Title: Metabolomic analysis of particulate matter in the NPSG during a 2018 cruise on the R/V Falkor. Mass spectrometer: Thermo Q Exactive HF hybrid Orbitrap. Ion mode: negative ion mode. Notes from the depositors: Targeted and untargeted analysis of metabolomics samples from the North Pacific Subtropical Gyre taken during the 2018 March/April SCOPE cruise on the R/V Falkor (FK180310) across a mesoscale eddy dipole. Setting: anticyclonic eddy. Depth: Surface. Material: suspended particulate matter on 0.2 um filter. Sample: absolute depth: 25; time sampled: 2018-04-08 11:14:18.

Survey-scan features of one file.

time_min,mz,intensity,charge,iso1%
1.65,209.094,1.2e6,-,-
1.67,157.123,1.5e6,1,9
1.68,100.984,1.7e6,-,-
1.74,143.107,7.6e5,-,-
1.81,60.983,1.1e6,-,-
1.87,100.984,1.6e6,-,-
1.91,100.984,1.5e6,-,-
2.02,115.075,1.1e6,-,-
2.04,74.993,1.2e6,-,-
2.04,277.129,1.2e6,-,-
2.04,289.129,9.3e5,-,-
2.06,203.092,7.2e5,-,-
2.09,205.071,8.9e5,-,-
2.10,61.987,1.6e6,-,-
2.15,140.965,7.6e5,1,18
2.16,60.983,1.1e6,-,-
2.21,161.081,8.4e5,-,-
2.22,61.987,1.9e6,-,-
2.25,173.045,7.1e5,-,-
2.29,74.993,1.9e6,-,-
2.35,60.983,1.1e6,-,-
2.36,91.021,2.1e6,-,-
2.41,61.000,1.1e6,-,-
2.57,248.973,4.5e7,-,-
2.57,228.932,2.8e7,-,-
2.57,162.959,2.6e7,-,-
2.57,400.868,1.9e7,-,-
2.57,294.904,1.8e7,-,-
2.57,334.896,1.7e7,-,-
2.57,188.939,1.2e7,-,-
2.57,122.966,9.2e6,-,-
2.57,268.925,5.7e6,-,-
2.57,100.984,5.3e6,-,-
2.57,166.957,4.2e6,-,-
2.57,80.011,2.9e6,-,-
2.57,144.974,2.2e6,-,-
2.57,184.967,1.7e6,-,-
2.57,145.983,1.1e6,-,-
2.57,140.977,1.0e6,-,-
2.70,129.060,2.3e6,1,6
2.70,60.983,1.1e6,-,-
2.71,83.024,1.7e6,-,-
2.71,109.040,1.2e6,-,-
2.79,61.115,7.1e5,-,-
2.87,100.984,1.0e6,-,-
2.88,60.983,1.0e6,-,-
2.94,60.983,1.1e6,-,-
2.98,106.040,5.8e6,-,-
2.98,107.035,1.8e6,-,-
2.98,337.906,1.5e6,-,-
2.98,109.040,1.3e6,-,-
2.98,91.029,8.9e5,-,-
2.98,145.051,8.7e5,-,-
3.05,100.984,1.1e6,-,-
3.05,137.035,7.2e5,-,-
3.08,132.056,1.2e6,-,-
3.13,60.983,9.6e5,-,-
3.28,60.983,9.8e5,-,-
3.29,100.984,1.0e6,-,-
3.34,115.025,1.7e6,-,-
3.36,114.019,1.2e6,-,-
3.39,61.001,1.3e6,-,-
3.42,60.983,1.1e6,-,-
3.48,106.040,5.8e6,1,5
3.48,107.035,1.9e6,-,-
3.48,109.040,1.1e6,-,-
3.48,132.056,9.8e5,-,-
3.48,145.051,7.5e5,-,-
3.48,91.029,7.3e5,-,-
3.54,83.024,2.2e6,-,-
3.55,139.031,1.5e6,-,-
3.77,60.983,1.1e6,-,-
3.80,61.017,8.0e5,-,-
3.86,136.040,3.0e6,1,6
3.93,60.983,1.1e6,-,-
3.99,61.001,1.0e6,-,-
4.05,179.087,1.5e6,1,14
4.10,71.013,9.5e5,-,-
4.14,60.983,1.1e6,-,-
4.39,76.969,1.1e6,-,-
4.42,60.983,1.1e6,-,-
4.45,61.001,9.3e5,-,-
4.46,61.987,3.5e6,-,-
4.59,106.040,4.2e6,-,-
4.59,107.035,1.3e6,-,-
4.62,146.965,8.4e5,-,-
4.63,60.983,1.3e6,-,-
4.65,61.987,1.8e7,-,-
4.75,126.904,5.2e6,-,-
4.80,249.977,9.0e5,-,-
4.87,60.983,1.0e6,-,-
4.90,106.040,5.3e6,1,6
4.90,83.024,2.3e6,-,-
4.90,109.040,1.4e6,-,-
4.90,132.056,9.7e5,-,-
4.90,91.029,7.7e5,-,-
4.92,339.904,7.1e5,-,-
4.94,89.023,2.3e6,-,-
4.95,94.979,7.7e6,-,-
5.00,60.983,1.2e6,-,-
